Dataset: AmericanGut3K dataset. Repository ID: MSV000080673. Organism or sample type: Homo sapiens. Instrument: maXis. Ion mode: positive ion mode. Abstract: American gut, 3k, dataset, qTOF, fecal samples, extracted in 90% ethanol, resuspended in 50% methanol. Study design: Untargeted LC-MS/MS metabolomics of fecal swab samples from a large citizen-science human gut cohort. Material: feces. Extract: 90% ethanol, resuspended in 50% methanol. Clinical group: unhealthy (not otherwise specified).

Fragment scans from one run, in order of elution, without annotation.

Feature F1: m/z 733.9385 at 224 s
{89.0607, 57} / {133.0873, 67} / {144.0745, 27} / {153.0882, 14} / {166.0884, 14} / {177.1119, 43} / {199.0296, 14} / {232.1280, 25} / {283.1765, 15} / {393.2078, 23} / {570.3516, 19} / {591.3141, 16} / {722.9301, 28} / {725.4210, 33} / {731.4570, 60} / {731.9587, 36} / {732.3759, 35} / {733.9376, 100}

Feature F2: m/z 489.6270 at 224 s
{89.0602, 90} / {102.0693, 26} / {133.0868, 100} / {145.0177, 16} / {146.0988, 15} / {155.1009, 17} / {166.0904, 36} / {177.1124, 37} / {188.1058, 28} / {190.1195, 17} / {199.1111, 15} / {210.1208, 29} / {243.1202, 17} / {254.1480, 20} / {287.1482, 16} / {319.1320, 16} / {344.1711, 18} / {402.1701, 19}

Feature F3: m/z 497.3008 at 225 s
{89.0606, 21} / {124.0812, 10} / {133.0857, 25} / {155.1001, 10} / {166.0925, 9} / {177.1144, 23} / {188.1044, 11} / {199.1245, 6} / {215.1280, 100} / {216.1295, 13} / {221.1370, 6} / {232.1299, 5} / {259.1545, 21} / {283.1683, 7} / {303.1827, 10} / {347.2060, 9} / {479.2824, 27} / {480.2981, 8}

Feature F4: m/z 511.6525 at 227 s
{80.0538, 13} / {87.0454, 13} / {89.0604, 70} / {102.0675, 14} / {122.0668, 11} / {124.0816, 14} / {133.0856, 76} / {146.0946, 19} / {155.0987, 14} / {166.0918, 11} / {177.1114, 33} / {210.1136, 15} / {215.1271, 100} / {221.1401, 18} / {232.1333, 13} / {259.1531, 18} / {261.1372, 11} / {479.2871, 18}

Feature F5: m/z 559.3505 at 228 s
{89.0597, 7} / {133.0875, 5} / {215.1283, 100} / {216.1310, 13} / {259.1541, 16} / {303.1787, 13} / {347.2116, 6} / {523.3109, 17} / {524.3218, 5} / {541.3207, 19} / {542.3305, 5} / {559.3477, 11}

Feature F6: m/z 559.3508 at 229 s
{89.0589, 6} / {125.0968, 5} / {133.0857, 4} / {177.1109, 4} / {197.1181, 5} / {215.1277, 100} / {216.1290, 11} / {259.1546, 17} / {303.1831, 13} / {347.1995, 4} / {523.3092, 21} / {524.3130, 8} / {541.3212, 15} / {542.3254, 5} / {557.3104, 6} / {557.6478, 6} / {559.3513, 13}

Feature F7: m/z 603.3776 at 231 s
{89.0595, 5} / {133.0866, 9} / {177.1125, 5} / {197.1183, 4} / {215.1275, 100} / {216.1309, 13} / {259.1544, 13} / {303.1825, 8} / {315.1315, 5} / {347.2042, 5} / {567.3403, 9} / {585.3495, 13} / {586.3494, 5} / {603.3760, 16}

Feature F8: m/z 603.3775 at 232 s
{89.0586, 16} / {133.0887, 9} / {177.1086, 5} / {197.1152, 8} / {215.1274, 100} / {216.1327, 17} / {217.1341, 5} / {259.1561, 16} / {260.1586, 6} / {303.1797, 17} / {347.2014, 6} / {567.3405, 17} / {585.3480, 17} / {586.3528, 6} / {601.3391, 13} / {601.6683, 13} / {603.3793, 25}

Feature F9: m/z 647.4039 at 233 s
{89.0600, 10} / {133.0869, 14} / {197.1169, 7} / {215.1280, 100} / {216.1324, 15} / {259.1552, 18} / {303.1814, 17} / {347.2067, 8} / {611.3641, 11} / {612.3711, 6} / {629.3730, 13} / {630.3763, 5} / {647.4042, 20}

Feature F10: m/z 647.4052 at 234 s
{89.0615, 8} / {133.0851, 7} / {177.1133, 4} / {197.1142, 7} / {215.1284, 100} / {216.1311, 14} / {241.1421, 5} / {259.1527, 16} / {260.1572, 7} / {303.1792, 12} / {347.2059, 5} / {611.3657, 9} / {612.3649, 4} / {629.3696, 14} / {630.3779, 6} / {647.4061, 21}

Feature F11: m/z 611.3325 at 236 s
{89.0601, 19} / {102.0674, 12} / {124.0795, 21} / {133.0851, 30} / {155.0992, 9} / {168.1071, 9} / {177.1131, 19} / {180.1028, 100} / {181.1055, 15} / {183.1140, 9} / {199.1246, 11} / {209.1303, 22} / {221.1413, 9} / {251.1410, 15} / {269.1523, 10} / {303.1700, 57} / {608.3447, 9} / {611.3332, 31}

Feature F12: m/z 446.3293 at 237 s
{128.0711, 16} / {145.0998, 10} / {161.1344, 9} / {245.1307, 5} / {255.2162, 5} / {271.2061, 4} / {334.1362, 5} / {400.7339, 4} / {427.2945, 5} / {428.3163, 100} / {429.3187, 30} / {430.3298, 91} / {431.3297, 12} / {439.7331, 4}

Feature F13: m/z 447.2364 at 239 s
{128.0708, 4} / {161.1360, 6} / {295.0553, 4} / {327.1586, 13} / {428.3161, 100} / {429.2368, 5} / {429.3169, 38} / {430.3309, 25} / {445.1967, 5} / {447.2340, 100}

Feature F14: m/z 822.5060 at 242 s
{89.0604, 4} / {117.0776, 5} / {133.0845, 10} / {177.1106, 5} / {197.1183, 4} / {215.1296, 50} / {216.1289, 13} / {251.0925, 3} / {259.1511, 8} / {303.1783, 9} / {347.2115, 5} / {477.2702, 4} / {715.6063, 3} / {737.8374, 3} / {746.3849, 3} / {805.4845, 5} / {820.4064, 4} / {822.4991, 100}

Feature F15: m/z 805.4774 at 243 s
{133.0894, 12} / {149.0979, 14} / {177.1143, 17} / {215.1274, 100} / {216.1293, 18} / {244.9572, 13} / {259.1483, 10} / {292.9220, 11} / {349.1226, 11} / {446.1211, 10} / {511.1585, 10} / {523.2858, 12} / {583.6815, 12} / {662.7469, 11} / {691.5280, 12} / {723.4392, 15} / {789.9332, 10} / {801.3765, 13}

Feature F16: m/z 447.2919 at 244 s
{128.0752, 10} / {139.0558, 8} / {149.0173, 10} / {191.0728, 7} / {193.0474, 8} / {212.1338, 9} / {215.1283, 17} / {344.1700, 10} / {361.7067, 7} / {365.2260, 7} / {379.1809, 15} / {405.7400, 7} / {427.2442, 13} / {428.3143, 81} / {429.1205, 8} / {429.3180, 41} / {430.3424, 13} / {447.2884, 100}

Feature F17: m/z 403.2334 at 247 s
{83.0875, 7} / {121.1048, 6} / {157.1006, 5} / {162.0938, 5} / {193.0898, 5} / {195.1172, 10} / {216.0715, 6} / {237.1584, 5} / {284.1590, 5} / {308.1383, 5} / {321.1347, 5} / {323.2395, 10} / {330.2311, 5} / {351.2310, 7} / {385.2367, 12} / {387.2539, 5} / {391.3898, 5} / {403.2309, 100}

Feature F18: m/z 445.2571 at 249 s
{79.0555, 3} / {143.1083, 11} / {193.0475, 3} / {209.1252, 3} / {219.0128, 3} / {229.1924, 3} / {237.0725, 5} / {238.1215, 4} / {273.2174, 3} / {279.1059, 4} / {321.1103, 3} / {323.2383, 3} / {385.0935, 9} / {428.3089, 4} / {429.3163, 4} / {443.1559, 3} / {443.2538, 5} / {445.2552, 100}

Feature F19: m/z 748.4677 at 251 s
{121.1018, 12} / {175.0401, 12} / {177.1137, 17} / {178.0735, 9} / {185.0909, 10} / {229.1462, 100} / {230.1472, 17} / {235.0610, 12} / {317.1998, 14} / {318.1996, 15} / {387.2548, 11} / {445.2592, 25} / {574.9837, 11} / {591.0569, 13} / {729.3465, 11} / {731.4095, 10} / {731.4375, 14} / {748.4741, 67}

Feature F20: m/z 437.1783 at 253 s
{119.0808, 6} / {133.0891, 6} / {175.1138, 8} / {193.1278, 8} / {235.1308, 18} / {236.1268, 9} / {243.1612, 8} / {257.1131, 9} / {283.1716, 9} / {296.1594, 6} / {323.0334, 6} / {377.1561, 42} / {381.2693, 6} / {399.2925, 6} / {419.2705, 6} / {420.2851, 6} / {435.2402, 8} / {437.1778, 100}

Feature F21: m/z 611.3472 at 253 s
{150.0918, 25} / {151.0967, 11} / {166.0848, 17} / {168.1029, 97} / {169.1021, 9} / {199.1246, 11} / {205.0737, 16} / {275.1732, 38} / {277.1571, 14} / {291.1672, 12} / {293.1871, 100} / {294.1909, 16} / {399.2265, 10} / {484.2282, 16} / {590.3151, 11} / {591.3431, 10} / {609.3423, 16} / {611.3474, 48}

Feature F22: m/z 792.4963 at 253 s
{87.0440, 10} / {133.0867, 9} / {174.0550, 9} / {177.1134, 16} / {179.1269, 9} / {229.1434, 100} / {242.0738, 11} / {299.1837, 9} / {300.9139, 11} / {336.2030, 11} / {349.1162, 10} / {361.2261, 18} / {391.9646, 11} / {417.0596, 10} / {597.3444, 10} / {623.2855, 9} / {649.9352, 11} / {792.4928, 56}

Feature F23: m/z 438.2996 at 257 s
{119.0830, 4} / {135.0781, 3} / {137.1386, 3} / {156.0766, 3} / {190.0848, 3} / {244.1152, 3} / {255.1739, 4} / {259.1732, 3} / {277.0989, 3} / {317.1371, 3} / {319.1540, 3} / {322.2172, 6} / {348.6685, 4} / {379.1816, 3} / {403.2516, 3} / {420.2936, 7} / {421.2950, 4} / {438.3001, 100}

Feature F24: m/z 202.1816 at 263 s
{124.0827, 5} / {147.1216, 7} / {166.9798, 6} / {174.1870, 100} / {184.1675, 42} / {185.1769, 5} / {202.1802, 99}

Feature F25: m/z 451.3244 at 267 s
{135.1139, 5} / {147.1147, 6} / {158.0815, 4} / {161.1327, 5} / {175.1470, 6} / {177.1287, 7} / {199.1508, 4} / {201.1646, 8} / {215.1793, 7} / {225.1631, 5} / {229.1574, 6} / {243.1708, 7} / {321.2610, 8} / {339.2673, 11} / {414.3013, 100} / {415.3034, 27} / {416.3095, 9} / {432.3021, 9}

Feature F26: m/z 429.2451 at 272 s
{154.1232, 5} / {161.1015, 7} / {206.1105, 6} / {209.1370, 5} / {211.9467, 4} / {258.1000, 5} / {260.0884, 6} / {267.1949, 5} / {322.0745, 4} / {333.2191, 6} / {345.1623, 6} / {357.1750, 5} / {390.2595, 5} / {409.0709, 4} / {412.3252, 18} / {413.3227, 6} / {427.1836, 7} / {429.2447, 100}

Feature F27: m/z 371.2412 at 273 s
{101.0606, 10} / {109.1023, 10} / {112.0225, 9} / {159.0098, 8} / {177.0979, 11} / {221.1311, 8} / {229.9216, 10} / {243.9248, 8} / {247.9409, 12} / {253.8465, 10} / {268.1432, 10} / {313.9522, 12} / {316.9058, 9} / {332.9981, 9} / {369.0703, 10} / {369.1912, 9} / {369.2267, 18} / {371.2386, 100}

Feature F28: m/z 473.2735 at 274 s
{109.0997, 4} / {116.1066, 4} / {143.1057, 5} / {155.0978, 4} / {156.9914, 5} / {198.9122, 5} / {269.0947, 5} / {282.0707, 7} / {440.1719, 5} / {447.1755, 6} / {455.3312, 4} / {456.3609, 5} / {459.1729, 5} / {470.2806, 5} / {470.3336, 10} / {470.5534, 5} / {471.3473, 7} / {473.2717, 100}

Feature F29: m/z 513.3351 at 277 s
{89.0617, 11} / {96.0904, 4} / {133.0880, 7} / {169.1218, 60} / {177.1192, 4} / {188.0786, 5} / {213.1524, 5} / {336.0316, 5} / {349.2406, 6} / {364.1435, 4} / {386.8799, 4} / {453.3097, 8} / {490.0332, 5} / {493.2826, 5} / {495.3207, 34} / {496.3225, 5} / {511.2625, 5} / {513.3309, 100}

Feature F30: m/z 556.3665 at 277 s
{85.0686, 10} / {89.0589, 16} / {133.0837, 7} / {135.0934, 8} / {141.0508, 8} / {147.0500, 7} / {169.1232, 100} / {170.1237, 10} / {237.1452, 10} / {345.2280, 9} / {368.1916, 8} / {415.2611, 14} / {462.2290, 8} / {513.3348, 10} / {525.1892, 8} / {539.3444, 15} / {541.4001, 8} / {556.3676, 54}

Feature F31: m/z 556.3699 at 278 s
{91.0752, 8} / {121.0997, 8} / {123.0855, 8} / {130.0645, 8} / {133.0867, 31} / {169.1213, 100} / {210.0864, 8} / {254.1454, 9} / {291.2164, 11} / {335.1694, 8} / {353.2181, 8} / {359.1966, 10} / {429.2655, 9} / {458.3509, 9} / {507.3228, 9} / {539.3366, 39} / {541.3961, 9} / {556.3693, 69}

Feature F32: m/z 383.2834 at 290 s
{171.1383, 100} / {172.1417, 16} / {365.2534, 12}

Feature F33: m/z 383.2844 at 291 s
{171.1384, 100} / {172.1409, 13} / {365.2552, 11}

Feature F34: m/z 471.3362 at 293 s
{89.0603, 5} / {171.1383, 100} / {172.1416, 12} / {453.3063, 14} / {454.3094, 5}

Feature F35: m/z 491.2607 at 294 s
{109.0649, 5} / {116.0686, 4} / {127.0853, 3} / {161.0591, 3} / {217.1068, 3} / {253.1785, 3} / {313.2348, 5} / {337.2181, 3} / {391.2840, 4} / {403.2464, 3} / {445.1639, 3} / {452.1261, 3} / {465.2435, 5} / {475.3271, 4} / {488.3415, 3} / {489.2700, 22} / {489.4016, 3} / {491.2620, 100}

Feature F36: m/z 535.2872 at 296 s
{145.1059, 2} / {161.1342, 2} / {171.1445, 2} / {206.1114, 3} / {257.1337, 2} / {261.1316, 7} / {277.0042, 3} / {290.1581, 4} / {363.1570, 3} / {365.1490, 3} / {417.8944, 3} / {439.2708, 2} / {447.2409, 2} / {465.2477, 2} / {483.2600, 11} / {533.2174, 2} / {533.2961, 43} / {535.2877, 100}

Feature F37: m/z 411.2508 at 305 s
{84.0818, 1} / {149.1280, 1} / {151.0741, 1} / {171.1367, 2} / {172.1403, 1} / {177.1191, 1} / {228.1843, 1} / {232.1505, 1} / {244.1899, 1} / {250.2297, 1} / {283.1294, 1} / {291.1540, 1} / {291.2000, 1} / {325.2526, 1} / {351.1778, 4} / {392.2896, 1} / {409.2198, 3} / {411.2513, 100}

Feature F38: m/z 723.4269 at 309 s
{411.2495, 100} / {412.2558, 28} / {413.2604, 6} / {430.2701, 4} / {437.1896, 5} / {445.2363, 7} / {721.4279, 18}

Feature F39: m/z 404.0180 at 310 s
{93.0714, 10} / {95.0845, 9} / {107.0850, 21} / {121.0994, 15} / {125.0949, 10} / {149.1331, 100} / {176.9193, 10} / {187.1464, 10} / {189.1672, 22} / {207.1770, 11} / {211.9459, 14} / {267.1947, 13} / {302.9713, 66} / {323.0932, 12} / {327.2158, 34} / {330.2345, 9} / {348.2512, 12} / {404.0163, 49}

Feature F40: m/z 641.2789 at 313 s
{129.0730, 14} / {157.0991, 6} / {183.1121, 5} / {199.1474, 20} / {217.1630, 6} / {251.1655, 5} / {259.1699, 6} / {271.2237, 6} / {313.2785, 5} / {323.2657, 11} / {399.2062, 5} / {462.2186, 6} / {521.2369, 17} / {581.2594, 11} / {582.2487, 5} / {638.4246, 7} / {639.2936, 21} / {641.2728, 100}

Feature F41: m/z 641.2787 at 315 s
{129.0668, 9} / {133.0958, 7} / {143.0882, 12} / {199.1476, 38} / {200.1533, 8} / {253.2242, 7} / {257.1991, 8} / {313.2688, 8} / {461.2228, 10} / {477.7904, 8} / {519.2467, 12} / {520.2537, 8} / {521.2354, 15} / {579.2836, 33} / {580.2933, 12} / {581.2551, 43} / {639.2933, 89} / {641.2786, 100}

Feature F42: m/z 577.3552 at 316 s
{135.1150, 6} / {149.1339, 8} / {187.9734, 4} / {243.1652, 5} / {259.1696, 4} / {291.0838, 4} / {293.2001, 5} / {317.2275, 4} / {368.2757, 4} / {419.2208, 6} / {458.2756, 5} / {466.3818, 4} / {493.1014, 4} / {537.6929, 5} / {558.0635, 4} / {574.3579, 8} / {575.3991, 6} / {577.3560, 100}

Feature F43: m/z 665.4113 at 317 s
{149.0947, 5} / {155.0148, 6} / {339.2876, 9} / {348.9851, 5} / {354.1825, 6} / {357.1491, 13} / {366.2208, 6} / {405.1800, 5} / {531.3192, 5} / {622.0274, 5} / {640.1429, 5} / {661.4219, 5} / {662.3665, 5} / {662.4113, 12} / {662.6830, 5} / {663.3813, 5} / {663.4308, 8} / {665.4075, 100}

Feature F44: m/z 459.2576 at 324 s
{87.0457, 3} / {124.0478, 5} / {133.0856, 6} / {159.1181, 4} / {161.1328, 6} / {171.1463, 4} / {195.0927, 4} / {196.1204, 3} / {279.2409, 5} / {369.2552, 4} / {376.2903, 4} / {395.1668, 4} / {427.2323, 4} / {440.1459, 4} / {440.3130, 4} / {456.3309, 4} / {457.2878, 3} / {459.2588, 100}

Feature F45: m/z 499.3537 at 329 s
{87.0566, 7} / {128.0674, 3} / {130.0838, 5} / {149.1296, 3} / {198.1379, 3} / {243.1222, 3} / {313.2750, 11} / {321.2108, 3} / {325.2766, 29} / {326.2774, 4} / {377.2297, 3} / {392.3174, 3} / {462.2672, 4} / {496.2638, 4} / {496.3806, 3} / {497.2325, 7} / {497.3581, 12} / {499.3540, 100}

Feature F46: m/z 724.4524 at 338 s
{146.1041, 1} / {177.1091, 2} / {183.1188, 2} / {199.1669, 4} / {243.1534, 1} / {339.2491, 2} / {385.1796, 1} / {551.3029, 5} / {605.2816, 3} / {643.4263, 2} / {721.3303, 3} / {721.3958, 2} / {721.5042, 2} / {722.7904, 2} / {724.4536, 100}

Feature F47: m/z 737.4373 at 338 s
{199.1703, 4} / {200.1680, 3} / {298.2833, 3} / {353.1895, 2} / {381.2094, 2} / {490.3809, 3} / {494.2977, 3} / {655.3589, 3} / {657.0886, 2} / {657.3282, 3} / {679.4279, 8} / {733.4825, 6} / {734.3517, 2} / {734.4716, 7} / {735.3552, 2} / {735.3943, 5} / {735.4957, 18} / {737.4280, 100}

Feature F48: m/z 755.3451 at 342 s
{89.0591, 16} / {93.0729, 10} / {111.0416, 10} / {144.0780, 10} / {184.1263, 10} / {281.2555, 9} / {395.2231, 16} / {453.2697, 14} / {515.2536, 13} / {573.3076, 11} / {633.3379, 19} / {695.3247, 45} / {697.3738, 11} / {752.3585, 10} / {752.3961, 12} / {752.4625, 14} / {753.3600, 68} / {755.3488, 100}

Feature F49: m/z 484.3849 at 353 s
{89.0603, 27} / {133.0870, 29} / {141.1625, 7} / {177.1152, 19} / {216.0644, 7} / {221.1391, 10} / {239.1513, 6} / {277.0994, 6} / {327.2039, 27} / {340.2933, 15} / {412.9699, 8} / {423.3382, 7} / {435.8087, 8} / {467.2982, 8} / {467.3542, 100} / {468.3606, 36} / {482.3350, 7} / {484.3818, 73}

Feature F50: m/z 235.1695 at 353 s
{113.0936, 4} / {127.0342, 4} / {163.0752, 4} / {179.1074, 11} / {180.1096, 4} / {199.0612, 4} / {217.1962, 3} / {235.1714, 100}

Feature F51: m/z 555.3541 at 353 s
{148.0764, 13} / {171.1396, 13} / {213.1854, 67} / {243.1758, 27} / {244.1700, 10} / {256.1642, 28} / {272.2005, 100} / {273.2028, 26} / {357.2182, 35} / {358.2188, 10} / {371.2705, 20} / {399.2708, 11} / {456.2826, 43} / {457.2880, 20} / {527.3567, 37} / {528.3564, 13} / {553.3412, 10} / {555.3540, 90}

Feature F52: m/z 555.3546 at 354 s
{148.0757, 21} / {177.1104, 9} / {213.1853, 100} / {214.1874, 15} / {243.1727, 10} / {272.2009, 76} / {273.2007, 9} / {357.2192, 26} / {358.2219, 12} / {371.2685, 17} / {456.2895, 25} / {457.2894, 8} / {527.3587, 24} / {528.3694, 9} / {539.3745, 8} / {540.3716, 10} / {553.2991, 9} / {555.3505, 40}

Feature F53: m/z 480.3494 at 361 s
{104.1072, 15} / {165.0907, 11} / {184.0737, 9} / {216.0601, 8} / {231.1375, 5} / {240.0987, 6} / {308.2936, 7} / {339.2909, 100} / {340.2953, 24} / {341.3045, 5} / {419.2439, 4} / {443.3549, 9} / {444.3694, 5} / {462.2990, 19} / {463.3068, 5}

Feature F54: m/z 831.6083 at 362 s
{101.0951, 14} / {115.0779, 13} / {117.0916, 100} / {129.0767, 11} / {175.1332, 91} / {176.1397, 17} / {231.1727, 13} / {233.1727, 36} / {282.2818, 16} / {291.2055, 12} / {292.2216, 15} / {302.3173, 17} / {349.2631, 14} / {407.2788, 13} / {673.0815, 11} / {747.0264, 15} / {793.5591, 17} / {815.5261, 11}

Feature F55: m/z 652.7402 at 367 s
{87.0448, 16} / {89.0593, 49} / {133.0849, 76} / {144.0754, 18} / {166.0913, 21} / {177.1116, 36} / {188.1014, 26} / {221.1378, 21} / {227.2017, 21} / {254.1437, 18} / {276.1559, 30} / {291.2366, 16} / {298.1689, 18} / {407.1999, 21} / {647.3901, 25} / {650.7447, 42} / {651.0767, 37} / {652.7377, 100}

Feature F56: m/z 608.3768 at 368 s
{80.0555, 18} / {85.1006, 18} / {89.0607, 44} / {121.0657, 25} / {133.0854, 100} / {144.0770, 27} / {155.1000, 19} / {177.1136, 68} / {210.1174, 18} / {227.2007, 21} / {229.1963, 22} / {232.1302, 22} / {254.1438, 17} / {291.2320, 17} / {407.2042, 18} / {529.3044, 18} / {606.7162, 30} / {608.3718, 42}

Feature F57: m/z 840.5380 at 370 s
{227.2007, 4} / {228.2046, 2} / {639.3590, 2} / {836.5855, 2} / {837.4987, 3} / {837.9999, 2} / {838.5089, 1} / {840.5376, 100}

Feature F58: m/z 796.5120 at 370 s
{133.0863, 1} / {227.2020, 2} / {228.2043, 2} / {595.3334, 3} / {792.5608, 2} / {793.4747, 4} / {793.9796, 3} / {794.4797, 2} / {796.5114, 100}

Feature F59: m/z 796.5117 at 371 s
{227.2023, 3} / {228.2049, 2} / {595.3328, 2} / {792.5603, 2} / {793.4786, 2} / {796.5119, 100}

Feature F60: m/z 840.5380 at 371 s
{227.2002, 3} / {228.2039, 4} / {639.3546, 2} / {836.5848, 3} / {840.5388, 100}

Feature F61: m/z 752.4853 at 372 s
{227.2009, 2} / {228.2049, 2} / {551.3047, 3} / {752.4863, 100}

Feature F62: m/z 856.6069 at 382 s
{171.1379, 6} / {300.2896, 4} / {341.3046, 53} / {342.3128, 13} / {421.2712, 7} / {464.3115, 6} / {482.3254, 100} / {483.3293, 22} / {484.3275, 4} / {793.4891, 6} / {853.5175, 5} / {854.5819, 9}

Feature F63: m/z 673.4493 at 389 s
{89.0612, 4} / {131.0868, 3} / {132.0485, 2} / {135.1151, 3} / {149.0950, 3} / {177.1123, 2} / {221.1350, 2} / {242.0885, 2} / {243.1864, 2} / {261.2230, 2} / {333.7161, 2} / {371.2395, 2} / {375.1947, 2} / {664.4355, 2} / {670.5066, 2} / {671.4610, 3} / {671.5018, 2} / {673.4498, 100}

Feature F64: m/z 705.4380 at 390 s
{118.0847, 3} / {130.0681, 2} / {133.0864, 5} / {143.1075, 5} / {171.1358, 5} / {173.1337, 3} / {344.2638, 3} / {403.3298, 2} / {525.3083, 3} / {551.2993, 3} / {589.3025, 3} / {649.3147, 3} / {649.4526, 5} / {702.5040, 7} / {703.4363, 6} / {703.4966, 2} / {703.5378, 3} / {705.4396, 100}

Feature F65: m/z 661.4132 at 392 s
{87.0423, 3} / {89.0599, 5} / {133.0852, 2} / {175.1517, 3} / {187.1485, 3} / {202.1684, 3} / {227.2001, 4} / {284.3023, 3} / {287.1443, 3} / {319.1258, 3} / {605.4259, 5} / {622.3989, 2} / {645.7092, 3} / {658.4214, 2} / {658.4716, 7} / {659.3803, 5} / {659.4301, 6} / {661.4122, 100}

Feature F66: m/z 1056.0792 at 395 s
{247.1433, 60} / {248.1462, 26} / {272.1097, 100} / {275.1401, 49} / {346.1763, 24} / {385.1896, 31} / {403.1996, 51} / {404.2057, 24} / {454.2059, 51} / {472.2246, 30} / {516.2844, 30} / {567.2953, 31} / {678.3616, 35} / {679.3636, 27} / {922.5432, 53} / {1053.4993, 43} / {1054.5192, 28} / {1056.0828, 80}

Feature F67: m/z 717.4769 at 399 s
{89.0613, 1} / {133.0878, 1} / {175.1003, 1} / {177.1114, 1} / {265.1615, 1} / {307.2632, 1} / {308.0888, 1} / {325.2777, 1} / {327.2874, 1} / {419.2277, 2} / {506.7862, 1} / {597.3728, 1} / {712.7533, 1} / {713.9912, 1} / {714.5385, 2} / {715.4498, 1} / {715.5056, 1} / {717.4742, 100}

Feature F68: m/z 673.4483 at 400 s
{133.0850, 1} / {133.0994, 1} / {177.1118, 1} / {220.0371, 2} / {227.2017, 1} / {288.0892, 1} / {320.1443, 1} / {325.2756, 1} / {326.2777, 1} / {375.2012, 2} / {551.3038, 1} / {551.3468, 1} / {637.4703, 1} / {670.4212, 1} / {670.4917, 1} / {671.4307, 1} / {671.5068, 2} / {673.4497, 100}

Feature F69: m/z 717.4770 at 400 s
{89.0638, 1} / {151.1004, 1} / {184.0719, 2} / {199.1766, 1} / {213.1851, 1} / {227.2028, 2} / {254.1469, 2} / {325.2762, 2} / {343.1878, 2} / {419.2324, 2} / {476.3295, 1} / {643.3790, 2} / {714.4259, 2} / {714.4792, 2} / {714.5392, 2} / {714.8447, 2} / {715.4437, 2} / {717.4781, 100}

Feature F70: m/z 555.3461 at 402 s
{89.0619, 7} / {133.0864, 8} / {177.1130, 4} / {227.2006, 100} / {228.2037, 18} / {255.2326, 17} / {256.2345, 8} / {257.2307, 6} / {553.3478, 8} / {555.3459, 58}

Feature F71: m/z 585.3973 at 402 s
{89.0607, 5} / {103.0748, 3} / {105.0723, 2} / {144.0789, 2} / {190.1709, 2} / {217.1998, 3} / {227.2011, 18} / {228.2056, 4} / {255.2341, 5} / {279.1424, 2} / {347.1979, 2} / {511.3685, 2} / {522.3129, 4} / {561.7413, 2} / {582.3375, 14} / {582.8527, 2} / {583.3315, 8} / {585.3979, 100}

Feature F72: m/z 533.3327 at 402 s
{89.0597, 9} / {133.0872, 6} / {177.1094, 4} / {227.1985, 17} / {243.1239, 3} / {255.2325, 77} / {256.2332, 12} / {307.2667, 5} / {320.1906, 3} / {417.2374, 3} / {522.3394, 4} / {530.3024, 13} / {530.8516, 3} / {531.2787, 4} / {531.3028, 5} / {531.3872, 43} / {533.3328, 100}

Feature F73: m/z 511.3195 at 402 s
{89.0584, 8} / {133.0861, 14} / {155.0981, 4} / {177.1146, 8} / {188.1020, 4} / {227.2001, 80} / {228.2042, 9} / {255.2318, 78} / {256.2357, 19} / {508.8307, 5} / {511.3187, 100}

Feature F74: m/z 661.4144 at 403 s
{117.0924, 2} / {124.0817, 2} / {133.0836, 4} / {189.1599, 2} / {221.1421, 2} / {227.2016, 4} / {228.2079, 5} / {229.2043, 3} / {285.2606, 3} / {302.3045, 1} / {377.2126, 2} / {545.3475, 2} / {578.5041, 2} / {585.3558, 4} / {658.3751, 3} / {658.4797, 2} / {659.4616, 2} / {661.4121, 100}
